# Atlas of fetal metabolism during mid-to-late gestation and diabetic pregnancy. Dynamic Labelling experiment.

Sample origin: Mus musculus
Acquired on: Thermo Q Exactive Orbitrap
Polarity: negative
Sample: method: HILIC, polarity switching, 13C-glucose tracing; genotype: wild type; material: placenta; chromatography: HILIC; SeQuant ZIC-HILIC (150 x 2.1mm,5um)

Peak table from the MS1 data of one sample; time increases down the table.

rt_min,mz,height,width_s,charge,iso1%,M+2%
12.01,327.9841,1.8e4,124,-,-,-
12.01,298.9127,1.7e4,452,-,-,-
12.01,456.8338,1.7e4,155,-,-,-
12.01,320.8739,1.3e4,104,-,-,-
12.01,342.8715,1.3e4,70,-,-,-
12.01,206.9102,1.1e4,152,-,-,-
12.01,366.8428,8.6e3,87,-,-,-
12.01,99.0075,7.3e3,27,-,-,-
12.06,343.8953,3.0e4,117,-,-,-
12.06,476.8178,1.1e4,50,-,-,-
12.06,250.0357,1.0e4,107,-,-,-
12.06,453.9506,9.7e3,101,-,-,-
12.06,213.1485,7.0e3,27,-,-,-
12.11,485.1971,1.2e5,23,1,20,-
12.11,209.0079,5.1e4,13,-,-,-
12.11,194.9386,2.1e4,499,-,-,-
12.11,507.1789,1.8e4,20,-,-,-
12.11,293.8979,1.8e4,162,-,-,-
12.11,433.9477,1.4e4,111,-,-,-
12.11,426.8576,9.5e3,91,-,-,-
12.11,105.0543,8.6e3,131,-,-,-
12.11,240.9489,8.1e3,47,-,-,-
12.11,319.8980,7.7e3,37,-,-,-
12.17,345.1268,5.1e4,23,-,-,-
12.17,407.1009,1.2e4,13,-,-,-
12.17,473.0722,1.2e4,20,-,-,-
12.17,529.1602,1.1e4,13,-,-,-
12.17,226.1075,9.9e3,77,-,-,-
12.17,158.8918,8.9e3,60,-,-,-
12.17,260.8790,8.8e3,64,-,-,-
12.17,103.0023,7.6e3,43,-,-,-
12.23,367.1086,2.8e4,26,-,-,-
12.23,187.1188,2.5e4,20,-,-,-
12.23,156.9537,1.7e4,104,-,-,-
12.23,200.9561,1.2e4,104,-,-,-
12.23,219.9388,9.0e3,81,-,-,-
12.23,127.0135,8.7e3,53,-,-,-
12.23,392.8622,7.8e3,30,-,-,-
12.28,140.9767,1.3e5,512,-,-,-
12.28,371.0413,1.7e4,13,-,-,-
12.28,199.1052,1.6e4,13,-,-,-
12.28,229.9341,1.5e4,117,-,-,-
12.28,291.1992,1.0e4,169,-,-,-
12.28,434.8537,9.2e3,64,-,-,-
12.28,272.9209,7.9e3,40,-,-,-
12.34,499.9195,1.2e4,97,-,-,-
12.34,178.0531,1.1e4,107,-,-,-
12.34,217.0714,9.1e3,13,-,-,-
12.34,164.8941,8.9e3,26,-,-,-
12.34,329.9236,8.7e3,60,-,-,-
12.39,277.9238,6.8e4,124,-,-,-
12.39,417.9741,5.4e4,111,-,-,-
12.39,262.1440,7.7e3,20,-,-,-
12.45,629.9017,1.0e4,87,-,-,-
12.45,426.9743,9.7e3,94,-,-,-
12.45,448.8369,9.3e3,67,-,-,-
12.45,498.7985,7.5e3,30,-,-,-
12.45,140.0451,6.9e3,64,-,-,-
12.50,246.8970,1.7e4,47,-,-,-
12.50,120.9950,1.5e4,114,-,-,-
12.50,416.8519,9.1e3,50,-,-,-
12.50,234.9315,8.9e3,70,-,-,-
12.56,246.0562,1.6e4,53,-,-,-
12.56,253.9054,1.3e4,107,-,-,-
12.56,482.8231,1.3e4,70,-,-,-
12.56,180.9249,1.3e4,56,-,-,-
12.56,361.0028,1.3e4,107,-,-,-
12.56,266.9284,1.2e4,94,-,-,-
12.56,305.2147,9.7e3,80,-,-,-
12.56,300.9158,9.5e3,74,-,-,-
12.56,352.8606,8.9e3,23,-,-,-
12.56,253.9261,8.1e3,20,-,-,-
12.61,136.8902,2.3e4,56,-,-,-
12.61,199.0057,1.5e4,651,-,-,-
12.61,111.9360,8.5e3,30,-,-,-
12.67,166.0456,1.8e4,121,-,-,-
12.67,154.0495,1.5e4,46,-,-,-
12.67,136.0390,1.0e4,66,-,-,-
12.67,276.9309,8.6e3,108,-,-,-
12.72,172.0602,1.2e5,13,-,-,-
12.72,407.9887,1.0e5,13,-,-,-
12.72,110.0233,9.7e4,17,-,-,-
12.72,159.5262,7.7e4,13,-,-,-
12.72,134.8932,7.7e4,53,-,-,-
12.72,146.0444,7.3e4,13,-,-,-
12.72,111.0073,7.2e4,20,-,-,-
12.72,128.5259,6.4e4,13,-,-,-
12.72,208.9334,2.8e4,23,-,-,-
12.72,210.9305,1.3e4,23,-,-,-
12.72,128.0703,1.3e4,63,-,-,-
12.72,215.0916,8.9e3,129,-,-,-
12.72,388.8905,8.6e3,20,-,-,-
12.78,182.9873,1.2e4,584,-,-,-
12.84,478.9634,2.2e4,33,-,-,-
12.84,386.1809,1.3e4,155,-,-,-
12.84,117.0655,8.3e3,119,-,-,-
12.89,203.0557,1.4e5,23,-,-,-
12.89,356.1848,5.5e4,30,-,-,-
12.89,145.0905,4.8e4,13,-,-,-
12.89,374.1329,4.5e4,23,-,-,-
12.89,145.1028,3.8e4,20,-,-,-
12.89,263.0796,3.7e4,23,-,-,-
12.89,145.1015,2.6e4,16,-,-,-
12.89,393.0024,2.4e4,26,-,-,-
12.89,546.0686,2.0e4,29,-,-,-
12.89,267.0361,1.8e4,13,-,-,-
12.89,583.0707,1.3e4,13,-,-,-
12.89,255.0388,1.3e4,46,-,-,-
12.89,671.0691,1.2e4,16,-,-,-
12.89,116.9195,1.2e4,23,-,-,-
12.89,461.1586,1.1e4,129,-,-,-
12.95,319.0624,1.2e5,20,-,-,-
12.95,115.9193,1.2e5,33,-,-,-
12.95,397.0179,9.6e4,30,-,-,-
12.95,230.0747,9.4e4,26,-,-,-
12.95,265.0563,8.4e4,20,-,-,-
12.95,459.1411,7.8e4,20,-,-,-
12.95,251.0616,6.7e4,20,-,-,-
12.95,525.1124,6.7e4,20,-,-,-
12.95,223.0869,6.2e4,23,-,-,-
12.95,419.1486,5.9e4,13,-,-,-
12.95,181.0580,5.5e4,23,-,-,-
12.95,372.9995,5.2e4,23,-,-,-
12.95,143.0812,5.2e4,33,-,-,-
12.95,353.1772,5.1e4,13,-,-,-
12.95,300.0545,5.0e4,20,-,-,-
12.95,287.0382,4.9e4,23,-,-,-
12.95,327.0304,4.6e4,23,-,-,-
12.95,440.1045,4.6e4,23,-,-,-
12.95,146.0940,4.4e4,23,-,-,-
12.95,334.1407,4.3e4,23,-,-,-
12.95,205.0528,4.2e4,20,-,-,-
12.95,269.0723,4.2e4,20,-,-,-
12.95,307.0281,3.8e4,20,-,-,-
12.95,565.1049,3.6e4,20,-,-,-
12.95,337.1846,3.5e4,36,-,-,-
12.95,205.0762,2.7e4,20,-,-,-
12.95,455.1254,2.6e4,13,-,-,-
12.95,199.0686,2.6e4,26,-,-,-
12.95,477.1069,2.5e4,13,-,-,-
12.95,631.0763,2.4e4,20,-,-,-
12.95,406.0182,2.3e4,29,-,-,-
12.95,329.1586,2.2e4,20,-,-,-
12.95,457.0184,2.0e4,20,-,-,-
12.95,225.0821,1.9e4,16,-,-,-
12.95,329.0511,1.9e4,26,-,-,-
12.95,541.0858,1.8e4,13,-,-,-
12.95,340.0465,1.7e4,23,-,-,-
12.95,693.1989,1.7e4,13,-,-,-
12.95,165.0629,1.5e4,16,-,-,-
12.95,433.1432,1.5e4,13,-,-,-
12.95,262.1441,1.4e4,102,-,-,-
12.95,379.0409,1.4e4,13,-,-,-
12.95,349.0126,1.3e4,16,-,-,-
12.95,475.1143,1.3e4,13,-,-,-
12.95,482.9719,1.3e4,20,-,-,-
12.95,488.9806,1.1e4,20,-,-,-
12.95,163.0473,1.1e4,16,-,-,-
12.95,608.1914,1.0e4,13,-,-,-
12.95,172.0965,7.2e3,16,-,-,-
13.00,229.0794,5.6e4,39,-,-,-
13.00,145.0911,3.7e4,20,-,-,-
13.00,412.9918,3.1e4,26,-,-,-
13.00,141.0655,2.8e4,43,-,-,-
13.00,480.0969,2.6e4,26,-,-,-
13.00,301.0646,2.0e4,23,-,-,-
13.00,341.0569,1.7e4,20,-,-,-
13.00,236.1043,1.7e4,803,-,-,-
13.00,363.0386,1.4e4,26,-,-,-
13.00,369.0432,1.4e4,20,-,-,-
13.00,235.1805,1.0e4,176,-,-,-
13.00,423.0058,9.9e3,20,-,-,-
13.00,417.1786,9.8e3,37,-,-,-
13.00,94.0284,9.5e3,33,-,-,-
13.05,462.9897,6.3e4,36,-,-,-
13.05,126.0546,3.0e4,82,-,-,-
13.05,210.0847,2.4e4,36,-,-,-
13.05,432.9946,1.6e4,33,-,-,-
13.05,233.9232,1.6e4,236,-,-,-
13.05,586.0608,1.1e4,26,-,-,-
13.05,226.1075,1.0e4,102,-,-,-
13.05,139.9741,9.5e3,118,-,-,-
13.05,446.0110,9.0e3,16,-,-,-
13.05,544.9458,8.9e3,23,-,-,-
13.05,242.1753,7.9e3,33,-,-,-
13.11,502.9822,2.9e4,36,-,-,-
13.11,568.9532,2.0e4,36,-,-,-
13.11,156.9505,1.2e4,333,-,-,-
13.11,518.9553,1.2e4,23,-,-,-
13.16,194.0898,6.0e4,39,-,-,-
13.16,223.1328,7.0e3,23,-,-,-
13.27,166.0464,1.8e4,116,-,-,-
13.27,347.9865,1.3e4,251,-,-,-
13.27,293.8978,1.0e4,152,-,-,-
13.27,260.8916,9.6e3,16,-,-,-
13.27,229.9343,9.6e3,209,-,-,-
13.27,234.9205,8.8e3,26,-,-,-
13.27,200.1725,8.7e3,52,-,-,-
13.27,282.9103,7.9e3,26,-,-,-
13.33,350.8592,9.5e3,33,-,-,-
13.33,413.9581,7.4e3,29,-,-,-
13.38,174.9534,3.1e4,339,-,-,-
13.38,276.9309,7.6e3,30,-,-,-
13.44,156.9428,2.4e4,265,-,-,-
13.44,173.0939,1.5e4,17,-,-,-
13.44,116.0784,8.7e3,86,-,-,-
13.44,111.9360,8.3e3,20,-,-,-
13.49,341.1905,5.1e4,20,-,-,-
13.49,173.9561,5.1e4,329,1,18,-
13.49,155.9455,3.5e4,333,-,-,-
13.49,447.0060,3.2e4,23,-,-,-
13.49,211.0591,2.3e4,23,-,-,-
13.49,357.0165,1.3e4,16,-,-,-
13.49,377.0187,1.3e4,16,-,-,-
13.49,350.0423,1.2e4,13,-,-,-
13.49,292.8906,1.1e4,26,-,-,-
13.49,284.0232,1.0e4,30,-,-,-
13.49,116.9316,9.3e3,76,-,-,-
13.49,124.9901,7.6e3,52,-,-,-
13.55,301.0497,1.6e5,23,1,8,-
13.55,156.0765,1.0e5,23,-,-,-
13.55,369.1967,7.4e4,20,-,-,-
13.55,407.0136,6.3e4,23,-,-,-
13.55,384.1911,3.5e4,20,-,-,-
13.55,362.1467,3.5e4,23,-,-,-
13.55,293.0625,3.5e4,20,-,-,-
13.55,391.1788,3.4e4,16,-,-,-
13.55,317.0236,2.9e4,23,-,-,-
13.55,384.1288,2.9e4,20,-,-,-
13.55,279.0679,2.9e4,23,-,-,-
13.55,385.0318,2.7e4,23,-,-,-
13.55,413.1605,2.6e4,16,-,-,-
13.55,258.0812,2.5e4,13,-,-,-
13.55,315.0442,2.4e4,23,-,-,-
13.55,284.0708,2.3e4,23,-,-,-
13.55,512.9772,2.3e4,23,-,-,-
13.55,337.0261,2.2e4,23,-,-,-
13.55,166.0457,1.9e4,162,-,-,-
13.55,422.9876,1.8e4,23,-,-,-
13.55,251.0933,1.7e4,16,-,-,-
13.55,497.1429,1.6e4,13,-,-,-
13.55,424.1214,1.6e4,20,-,-,-
13.55,251.0518,1.4e4,20,-,-,-
13.55,367.0210,1.4e4,16,-,-,-
13.55,490.0925,1.4e4,23,-,-,-
13.55,365.1906,1.0e4,13,-,-,-
13.55,388.8906,9.4e3,23,-,-,-
13.55,222.0963,9.3e3,13,-,-,-
13.55,407.9006,8.5e3,29,-,-,-
13.55,271.2271,8.4e3,63,-,-,-
13.60,341.0419,7.7e4,23,-,-,-
13.60,174.1005,4.2e4,26,-,-,-
13.60,238.8907,3.1e4,13,-,-,-
13.60,257.0860,1.2e4,16,-,-,-
13.60,109.0281,9.2e3,49,-,-,-
13.66,173.1095,1.4e4,23,-,-,-
13.66,505.9868,1.0e4,76,-,-,-
13.71,294.1782,1.5e4,764,-,-,-
13.71,166.0472,1.3e4,16,-,-,-
13.71,264.1597,8.6e3,105,-,-,-
13.71,144.0652,7.4e3,36,-,-,-
13.76,169.1221,1.3e4,702,-,-,-
13.76,172.9913,9.7e3,95,-,-,-
13.76,221.1172,9.7e3,192,-,-,-
13.76,105.0543,9.4e3,189,-,-,-
13.76,163.1115,8.7e3,63,-,-,-
13.76,377.8588,7.1e3,16,-,-,-
13.76,211.1328,7.1e3,26,-,-,-
13.82,184.9662,3.4e4,392,-,-,-
13.82,221.1537,2.1e4,511,-,-,-
13.82,370.8711,1.8e4,126,-,-,-
13.82,260.1284,1.0e4,413,-,-,-
13.82,207.1379,7.7e3,56,-,-,-
13.82,151.0751,7.5e3,23,-,-,-
13.82,154.0496,7.5e3,16,-,-,-
13.82,269.1024,7.5e3,33,-,-,-
13.87,312.9133,5.3e4,228,-,-,-
13.87,144.9740,5.3e4,46,-,-,-
13.87,209.0896,3.0e4,129,-,-,-
13.87,304.9000,2.5e4,172,-,-,-
13.87,416.8408,2.3e4,129,-,-,-
13.87,156.9538,1.8e4,179,-,-,-
13.87,339.1987,1.6e4,646,-,-,-
13.87,258.9025,1.2e4,149,-,-,-
13.87,282.9103,1.0e4,43,-,-,-
13.87,253.9053,1.0e4,49,-,-,-
13.87,280.8814,9.9e3,142,-,-,-
13.87,330.8790,8.9e3,36,-,-,-
13.87,192.1017,8.5e3,76,-,-,-
13.87,292.1912,8.3e3,36,-,-,-
13.87,220.8862,7.2e3,23,-,-,-
13.93,235.1204,5.5e4,491,-,-,-
13.93,210.0797,2.2e4,46,-,-,-
13.93,312.1712,1.9e4,730,-,-,-
13.93,506.8303,1.4e4,46,-,-,-
13.93,238.9281,1.4e4,178,-,-,-
13.93,250.0358,1.3e4,340,-,-,-
13.93,291.1992,1.2e4,402,-,-,-
13.93,272.9212,1.0e4,30,-,-,-
13.93,211.1077,9.0e3,30,-,-,-
13.93,236.9206,8.0e3,39,-,-,-
13.93,146.0445,7.8e3,23,-,-,-
13.93,97.0281,6.8e3,23,-,-,-
13.98,237.9312,4.0e4,125,-,-,-
13.98,343.8952,1.9e4,152,-,-,-
13.98,166.9560,1.6e4,591,-,-,-
13.98,240.8887,1.1e4,155,-,-,-
13.98,361.0029,1.1e4,165,-,-,-
13.98,184.1079,8.9e3,20,-,-,-
13.98,260.8916,7.8e3,36,-,-,-
13.98,219.9388,7.4e3,26,-,-,-
13.98,255.0389,7.3e3,37,-,-,-
13.98,182.9301,7.3e3,26,-,-,-
14.04,400.8666,7.0e4,155,-,-,-
14.04,440.8590,2.6e4,102,-,-,-
14.04,277.1835,1.2e4,630,-,-,-
14.04,456.8335,8.9e3,36,-,-,-
14.04,208.0968,8.7e3,102,-,-,-
14.09,254.0752,1.1e4,49,-,-,-
14.09,178.0531,1.1e4,206,-,-,-
14.09,101.9795,9.7e3,76,-,-,-
14.09,161.8928,7.6e3,73,-,-,-
14.09,133.0645,6.6e3,27,-,-,-
14.15,246.0563,1.7e4,56,-,-,-
14.15,436.8424,1.3e4,56,-,-,-
14.15,206.9103,8.8e3,43,-,-,-
14.20,334.8950,1.2e5,218,-,-,-
14.20,413.9583,8.3e3,70,-,-,-
14.20,111.9360,7.5e3,50,-,-,-
14.26,417.9741,4.4e4,242,-,-,-
14.26,350.8690,3.8e4,222,-,-,-
14.26,139.9367,1.3e4,713,-,-,-
14.26,286.8896,1.2e4,66,-,-,-
14.26,589.9095,1.2e4,106,-,-,-
14.26,433.9479,1.1e4,192,-,-,-
14.26,234.9318,9.4e3,222,-,-,-
14.26,290.9013,8.0e3,40,-,-,-
14.26,153.0908,8.0e3,27,-,-,-
14.31,146.9646,2.4e4,43,-,-,-
14.31,499.9196,1.0e4,116,-,-,-
14.31,128.0703,7.4e3,47,-,-,-
14.37,220.9174,1.3e4,145,-,-,-
14.37,246.8970,1.3e4,63,-,-,-
14.37,180.9248,1.0e4,53,-,-,-
14.37,203.0559,9.7e3,73,-,-,-
14.43,244.1656,3.2e4,23,-,-,-
14.43,483.9455,2.3e4,225,-,-,-
14.43,201.0869,1.3e4,17,-,-,-
14.43,205.0719,7.9e3,33,-,-,-
14.43,164.8942,7.7e3,30,-,-,-
14.48,134.8932,5.0e4,60,-,-,-
14.48,249.0935,3.2e4,20,-,-,-
14.48,192.0741,3.1e4,23,-,-,-
14.48,315.0652,3.0e4,23,-,-,-
14.48,170.0921,2.9e4,27,-,-,-
14.48,136.8902,1.8e4,57,-,-,-
14.48,355.0577,1.5e4,20,-,-,-
14.48,208.9334,1.4e4,46,-,-,-
14.48,236.8694,1.2e4,337,-,-,-
14.48,158.8917,7.4e3,43,-,-,-
14.48,103.0023,7.3e3,40,-,-,-
14.53,209.1008,9.2e4,23,-,-,-
14.53,421.0295,1.3e4,17,-,-,-
14.53,350.8594,1.1e4,87,-,-,-
14.53,116.9315,1.0e4,70,-,-,-
14.53,197.9567,8.5e3,110,-,-,-
14.53,215.0551,8.1e3,60,-,-,-
14.70,523.9378,1.3e4,225,-,-,-
14.70,274.8800,1.1e4,133,-,-,-
14.70,194.9140,8.1e3,67,-,-,-
14.70,155.0448,7.9e3,40,-,-,-
14.76,360.8868,1.5e4,242,-,-,-
14.76,185.9633,8.4e3,116,-,-,-
14.76,154.0496,7.3e3,33,-,-,-
14.76,604.7634,7.1e3,77,-,-,-
14.81,297.0461,8.7e3,199,-,-,-
14.81,133.0586,7.6e3,23,-,-,-
14.87,116.9317,1.1e4,100,-,-,-
14.87,269.1024,7.4e3,23,-,-,-
14.92,183.0659,8.2e3,90,-,-,-
14.92,226.1076,7.3e3,23,-,-,-
14.92,215.0918,7.1e3,30,-,-,-
14.92,145.0856,6.9e3,40,-,-,-
14.97,258.9203,2.3e4,662,-,-,-
14.97,156.1016,7.9e3,30,-,-,-
15.03,520.8069,1.6e4,340,-,-,-
15.03,153.0907,9.4e3,149,-,-,-
15.03,117.0655,9.1e3,123,-,-,-
15.09,343.8694,1.4e4,150,-,-,-
15.09,186.9320,8.4e3,60,-,-,-
15.14,235.1806,8.1e3,57,-,-,-
15.14,292.1912,7.8e3,57,-,-,-
15.20,282.9101,8.0e3,37,-,-,-
15.26,281.1498,7.7e3,60,-,-,-
15.26,96.0554,7.4e3,50,-,-,-
15.26,236.9205,7.2e3,43,-,-,-
15.26,415.8435,7.1e3,47,-,-,-
15.26,141.0292,6.8e3,30,-,-,-
15.31,542.7895,1.2e4,189,-,-,-
15.31,330.8586,7.1e3,43,-,-,-
